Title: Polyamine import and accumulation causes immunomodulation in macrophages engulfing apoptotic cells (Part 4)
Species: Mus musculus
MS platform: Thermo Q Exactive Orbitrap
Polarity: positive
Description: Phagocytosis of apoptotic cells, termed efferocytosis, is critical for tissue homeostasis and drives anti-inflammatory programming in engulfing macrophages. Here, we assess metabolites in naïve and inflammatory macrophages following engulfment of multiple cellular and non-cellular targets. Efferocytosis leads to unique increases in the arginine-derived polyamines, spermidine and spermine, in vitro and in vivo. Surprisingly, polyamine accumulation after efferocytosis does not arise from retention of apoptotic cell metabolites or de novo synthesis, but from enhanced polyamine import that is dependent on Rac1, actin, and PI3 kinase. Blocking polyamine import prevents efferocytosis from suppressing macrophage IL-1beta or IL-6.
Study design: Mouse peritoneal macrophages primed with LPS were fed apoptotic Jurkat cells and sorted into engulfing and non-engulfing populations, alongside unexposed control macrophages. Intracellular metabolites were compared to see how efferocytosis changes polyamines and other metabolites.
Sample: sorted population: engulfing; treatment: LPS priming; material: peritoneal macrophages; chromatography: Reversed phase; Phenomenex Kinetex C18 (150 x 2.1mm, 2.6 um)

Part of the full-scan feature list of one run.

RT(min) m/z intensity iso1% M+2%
1.42 115.017 9.2e4 - -
1.42 113.035 6.7e4 - -
1.42 157.974 6.4e4 - -
1.42 345.986 5.9e4 - -
1.42 69.071 5.2e4 - -
1.42 156.065 5.2e4 - -
1.42 202.143 4.1e4 - -
1.43 131.974 9.1e5 - -
1.43 91.028 3.4e5 - -
1.43 180.989 2.0e5 - -
1.43 101.060 1.6e5 - -
1.43 157.086 1.4e5 - -
1.43 77.999 1.0e5 - -
1.43 139.963 7.9e4 - -
1.43 107.529 7.1e4 - -
1.43 271.915 5.3e4 - -
1.43 130.123 4.3e4 - -
1.44 159.969 9.9e5 - -
1.44 81.521 8.2e5 - -
1.44 354.040 4.1e5 - -
1.44 116.002 3.6e5 - -
1.44 113.060 2.3e5 - -
1.44 104.031 1.8e5 - -
1.44 84.960 1.8e5 - -
1.44 102.971 1.6e5 - -
1.44 152.995 1.6e5 - -
1.44 174.012 1.5e5 - -
1.44 92.523 1.1e5 - -
1.44 176.013 6.6e4 - -
1.44 252.943 4.8e4 - -
1.44 97.029 4.8e4 - -
1.44 110.522 3.0e5 - -
1.44 93.055 1.6e5 - -
1.44 111.969 1.5e5 - -
1.44 486.959 1.3e5 - -
1.44 170.985 1.2e5 - -
1.44 155.993 1.0e5 - -
1.44 192.979 8.9e4 - -
1.44 145.000 7.5e4 - -
1.44 123.117 6.2e4 - -
1.44 140.021 6.0e4 - -
1.44 104.046 5.1e4 - -
1.44 147.031 5.0e4 - -
1.44 112.062 4.6e4 - -
1.45 141.054 4.3e4 - -
1.45 111.541 1.9e5 - -
1.45 171.005 1.1e5 - -
1.45 253.010 6.1e4 - -
1.45 103.032 6.0e4 - -
1.45 94.546 5.0e4 - -
1.45 116.082 4.6e4 - -
1.45 224.988 4.2e4 - -
1.45 173.128 4.1e4 - -
1.46 120.081 4.6e5 - -
1.46 166.026 1.5e5 - -
1.46 82.023 5.7e4 - -
1.46 352.045 4.9e4 - -
1.46 147.989 4.5e4 - -
1.46 166.086 1.1e6 9 -
1.46 110.522 2.9e5 - -
1.46 101.035 1.2e5 - -
1.46 95.524 7.9e4 - -
1.46 71.061 6.4e4 - -
1.46 163.965 4.5e4 - -
1.46 176.952 4.2e4 - -
1.47 210.007 7.8e4 - -
1.47 81.045 4.8e4 - -
1.48 200.995 8.2e4 - -
1.48 141.102 4.2e4 - -
1.49 250.147 8.9e4 - -
1.49 358.020 5.6e4 - -
1.49 119.086 5.4e4 - -
1.49 170.081 5.1e4 - -
1.49 76.042 4.8e4 - -
1.49 142.050 4.4e4 - -
1.49 180.044 4.0e4 - -
1.50 171.138 9.1e4 - -
1.50 196.016 5.6e4 - -
1.50 201.018 5.4e4 - -
1.50 434.991 4.9e4 - -
1.50 85.048 4.9e4 - -
1.50 436.341 4.7e4 - -
1.50 156.065 4.6e4 - -
1.50 188.128 4.6e4 - -
1.50 252.943 4.5e4 - -
1.50 213.112 4.1e4 - -
1.51 123.041 1.4e5 - -
1.51 130.097 7.6e4 - -
1.51 373.015 5.4e4 - -
1.51 191.971 5.4e4 - -
1.51 212.011 5.3e4 - -
1.51 102.038 4.7e4 - -
1.51 187.096 4.1e4 - -
1.51 123.067 3.2e4 - -
1.52 148.977 2.3e5 - -
1.52 196.039 7.3e4 - -
1.52 202.143 4.9e4 - -
1.52 118.123 4.9e4 - -
1.52 198.010 4.2e4 - -
1.52 85.051 4.1e4 - -
1.52 147.990 3.9e4 - -
1.52 147.031 3.7e4 - -
1.52 177.007 3.3e5 - -
1.52 99.014 1.9e5 - -
1.52 197.117 4.6e4 - -
1.53 85.060 4.5e4 - -
1.53 271.226 4.5e4 - -
1.54 119.014 5.0e4 - -
1.54 130.123 3.9e4 - -
1.54 660.080 3.7e4 - -
1.54 178.086 4.9e4 - -
1.54 124.076 4.6e4 - -
1.57 111.541 1.8e5 - -
1.57 186.018 4.4e4 - -
1.57 206.138 5.6e4 - -
1.57 224.988 4.8e4 - -
1.57 156.077 4.0e4 - -
1.57 171.076 3.5e4 - -
1.58 158.961 1.4e6 - -
1.58 90.977 1.2e5 - -
1.58 120.024 8.3e4 - -
1.58 112.520 7.3e4 - -
1.58 152.947 6.2e4 - -
1.58 336.017 5.9e4 - -
1.58 190.993 4.4e4 - -
1.58 141.054 4.2e4 - -
1.58 139.050 4.0e4 - -
1.58 193.973 1.2e5 - -
1.58 100.059 5.5e4 - -
1.58 359.042 4.5e4 - -
1.58 131.070 4.1e4 - -
1.59 110.522 2.3e5 - -
1.59 114.128 7.6e4 - -
1.59 186.131 5.1e4 - -
1.59 190.978 4.6e4 - -
1.59 187.096 3.6e4 - -
1.59 86.024 3.5e4 - -
1.60 143.070 1.3e5 - -
1.60 162.998 5.4e4 - -
1.60 130.977 4.5e4 - -
1.60 114.972 4.5e4 - -
1.60 171.959 4.2e4 - -
1.61 337.061 2.1e5 - -
1.61 155.993 8.5e4 - -
1.61 104.107 5.0e4 - -
1.61 116.082 4.1e4 - -
1.61 189.959 3.9e4 - -
1.61 173.081 3.5e4 - -
1.61 370.023 8.9e4 - -
1.61 373.014 5.3e4 - -
1.61 74.024 4.9e4 - -
1.62 224.128 7.7e5 - -
1.62 293.075 4.8e4 - -
1.62 104.046 4.7e4 - -
1.62 73.274 3.7e4 - -
1.62 156.966 9.2e4 - -
1.63 158.154 5.4e4 - -
1.64 85.051 5.6e4 - -
1.64 102.038 5.0e4 - -
1.64 153.055 4.7e4 - -
1.64 91.025 3.7e4 - -
1.64 371.019 9.4e5 12 -
1.64 86.097 6.1e5 - -
1.64 139.982 1.8e5 - -
1.64 225.131 1.1e5 - -
1.64 393.001 1.0e5 - -
1.64 369.024 9.5e4 - -
1.64 158.972 8.1e4 - -
1.64 388.046 7.8e4 - -
1.64 355.042 5.5e4 - -
1.64 153.127 5.0e4 - -
1.64 96.056 4.7e4 - -
1.64 356.009 4.6e4 - -
1.65 76.042 4.7e4 - -
1.66 163.965 8.9e4 - -
1.66 109.516 8.7e4 - -
1.67 108.518 2.6e5 - -
1.67 99.045 2.4e5 - -
1.67 180.138 1.7e5 - -
1.67 124.039 1.7e5 - -
1.67 129.091 1.1e5 - -
1.67 85.040 9.4e4 - -
1.67 354.011 8.9e4 - -
1.67 140.071 6.2e4 - -
1.67 139.050 4.5e4 - -
1.68 125.071 5.3e5 - -
1.68 200.972 4.8e5 - -
1.68 156.138 4.5e5 - -
1.68 186.956 4.4e5 - -
1.68 208.190 3.5e5 - -
1.68 161.969 2.8e5 - -
1.68 98.014 2.8e5 - -
1.68 143.959 1.7e5 - -
1.68 142.991 1.5e5 - -
1.68 210.112 1.5e5 - -
1.68 94.066 1.4e5 - -
1.68 135.970 1.1e5 - -
1.68 175.012 9.2e4 - -
1.68 140.962 8.3e4 - -
1.68 145.097 7.8e4 - -
1.68 138.103 7.7e4 - -
1.68 163.098 7.4e4 - -
1.68 125.972 6.4e4 - -
1.68 155.994 6.3e4 - -
1.68 139.098 5.7e4 - -
1.68 129.055 5.1e4 - -
1.68 134.071 4.9e4 - -
1.68 141.055 4.7e4 - -
1.68 115.964 1.0e6 - -
1.68 199.987 8.5e5 - -
1.68 100.510 5.5e5 - -
1.68 117.960 3.9e5 - -
1.68 235.000 2.9e5 - -
1.68 75.045 2.9e5 - -
1.68 133.975 2.8e5 - -
1.68 206.138 2.0e5 - -
1.68 220.118 1.5e5 - -
1.68 227.982 1.4e5 - -
1.68 116.972 1.3e5 - -
1.68 151.096 1.3e5 - -
1.68 149.082 1.2e5 - -
1.68 196.154 8.8e4 - -
1.68 253.010 8.7e4 - -
1.68 100.014 8.6e4 - -
1.68 236.956 7.6e4 - -
1.68 238.144 7.5e4 - -
1.68 108.081 6.5e4 - -
1.68 154.086 5.1e4 - -
1.68 119.957 5.1e4 - -
1.68 303.883 4.6e4 - -
1.68 202.996 4.3e4 - -
1.69 247.166 4.1e5 - -
1.69 222.112 2.3e5 - -
1.69 137.096 1.3e5 - -
1.69 148.087 1.0e5 - -
1.69 145.954 7.3e4 - -
1.69 101.509 6.4e4 - -
1.69 111.044 5.6e4 - -
1.69 208.133 4.8e5 - -
1.69 166.097 2.3e5 - -
1.69 165.113 2.0e5 - -
1.69 223.107 1.7e5 - -
1.69 122.097 1.3e5 - -
1.69 167.093 5.8e4 - -
1.70 709.933 6.7e5 - -
1.70 710.077 6.6e5 - -
1.70 243.182 5.7e5 - -
1.70 709.790 4.6e5 - -
1.70 236.128 1.7e5 - -
1.70 230.140 1.6e5 - -
1.70 203.139 1.0e5 - -
1.70 247.128 9.4e5 - -
1.70 195.122 9.3e5 - -
1.70 240.180 4.4e5 - -
1.70 261.144 4.2e5 - -
1.70 217.104 1.3e5 - -
1.71 239.148 1.3e6 - -
1.71 229.154 7.9e5 - -
1.71 284.206 6.8e5 - -
1.71 256.175 6.3e5 - -
1.71 340.464 2.9e5 45 -
1.71 123.092 2.6e5 - -
1.71 126.972 2.4e5 - -
1.71 326.207 2.0e5 - -
1.71 252.972 1.3e5 - -
1.71 232.154 6.9e4 - -
1.71 254.968 5.5e4 - -
1.72 153.139 1.3e6 9 -
1.72 144.138 7.1e5 - -
1.72 140.996 3.5e5 - -
1.72 184.123 2.5e5 - -
1.72 276.026 1.5e5 - -
1.72 144.081 1.3e5 - -
1.72 222.148 1.1e5 - -
1.72 302.207 8.3e4 - -
1.72 283.175 4.9e5 - -
1.72 328.232 3.1e5 - -
1.72 150.128 2.7e5 - -
1.72 146.118 1.9e5 - -
1.72 231.170 1.4e5 - -
1.72 130.065 1.2e5 - -
1.73 819.146 3.3e5 - -
1.73 818.944 2.4e5 - -
1.73 136.112 1.4e5 - -
1.73 137.107 8.6e4 - -
1.73 388.253 1.3e6 - -
1.73 135.102 8.5e5 - -
1.73 178.134 7.5e5 - -
1.73 744.861 2.3e5 - -
1.73 89.060 1.9e5 - -
1.73 263.138 1.5e5 - -
1.74 158.096 5.4e5 - -
1.74 432.279 5.3e5 - -
1.74 648.509 4.5e5 - -
1.74 778.008 4.5e5 - -
1.74 174.112 3.5e5 - -
1.74 648.342 3.1e5 149 -
1.74 778.408 2.2e5 - -
1.74 227.175 2.0e5 - -
1.74 143.107 1.3e5 - -
1.74 705.303 8.1e4 - -
1.74 137.071 7.4e4 - -
1.74 245.186 3.0e5 - -
1.74 156.102 2.5e5 - -
1.74 115.076 2.4e5 - -
1.74 360.212 1.3e5 - -
1.75 280.131 1.0e6 30 -
1.75 178.112 2.8e5 - -
1.75 80.949 1.2e5 - -
1.75 177.087 1.1e5 - -
1.75 99.081 1.1e5 - -
1.75 111.025 1.0e5 - -
1.75 403.967 8.4e4 - -
1.75 184.485 7.2e4 - -
1.75 151.075 6.4e4 - -
1.77 158.117 5.6e5 - -
1.77 239.125 2.8e5 - -
1.77 193.143 2.5e5 - -
1.77 123.081 9.0e5 - -
1.77 210.110 8.4e5 - -
1.77 142.123 6.1e5 - -
1.77 215.978 5.2e5 - -
1.77 217.143 3.3e5 - -
1.77 153.091 2.7e5 - -
1.77 181.122 2.5e5 - -
1.77 124.112 2.5e5 - -
1.77 125.096 2.3e5 - -
1.77 238.201 2.0e5 - -
1.77 199.132 2.0e5 - -
1.77 141.091 1.9e5 - -
1.77 215.125 1.8e5 - -
1.77 149.023 1.7e5 - -
1.77 176.143 1.4e5 - -
1.77 95.086 8.8e4 - -
1.77 135.080 8.3e4 - -
1.78 233.185 1.0e6 - -
1.78 112.520 6.0e5 - -
1.78 363.237 5.3e5 20 -
1.78 212.164 2.8e5 - -
1.78 262.201 2.2e5 - -
1.78 183.101 1.9e5 - -
1.78 125.060 1.3e5 - -
1.78 90.092 1.0e6 - -
1.78 111.519 5.7e5 - -
1.78 174.957 3.8e5 - -
1.78 385.218 3.6e5 - -
1.78 208.039 3.1e5 - -
1.78 111.017 2.6e5 - -
1.78 166.991 2.2e5 - -
1.78 149.117 1.6e5 - -
1.78 246.169 1.3e5 - -
1.78 140.951 1.3e5 - -
1.78 168.998 1.1e5 - -
1.78 116.018 9.1e4 - -
1.78 107.031 8.7e4 - -
1.78 187.126 7.8e4 - -
1.78 112.014 6.8e4 - -
1.79 380.263 2.3e5 - -
1.79 180.044 2.2e5 - -
1.79 110.023 1.8e5 - -
1.79 345.226 1.5e5 - -
1.79 97.065 1.4e5 - -
1.79 113.096 1.4e5 - -
1.79 139.086 1.3e5 - -
1.79 227.127 1.2e5 - -
1.79 408.295 1.1e5 - -
1.79 182.961 8.3e4 - -
1.79 80.050 8.1e4 - -
1.79 204.105 4.1e5 - -
1.79 188.978 1.9e5 - -
1.79 586.204 1.7e5 - -
1.79 232.154 1.6e5 - -
1.79 98.962 1.5e5 - -
1.79 234.169 1.4e5 - -
1.79 140.991 1.2e5 - -
1.79 292.211 9.9e4 - -
1.79 137.071 7.8e4 - -
1.80 198.127 6.4e5 - -
1.80 265.211 5.0e5 - -
1.80 176.952 1.4e5 - -
1.80 119.014 1.3e5 - -
1.80 287.232 1.2e5 - -
1.80 200.520 1.1e5 - -
1.80 73.066 9.9e4 - -
1.80 213.112 8.8e4 - -
1.80 235.190 8.2e4 - -
1.80 241.143 7.8e4 - -
1.80 157.988 7.4e4 - -
1.81 90.507 1.4e6 - -
1.81 109.102 1.4e6 10 -
1.81 186.981 1.4e6 - -
1.81 155.106 1.3e6 8 -
1.81 194.115 1.2e6 - -
1.81 83.058 1.2e6 - -
1.81 167.998 1.0e6 - -
1.81 102.092 9.7e5 - -
1.81 141.983 9.7e5 - -
1.81 125.082 8.5e5 - -
1.81 130.522 5.8e5 - -
1.81 173.117 5.7e5 - -
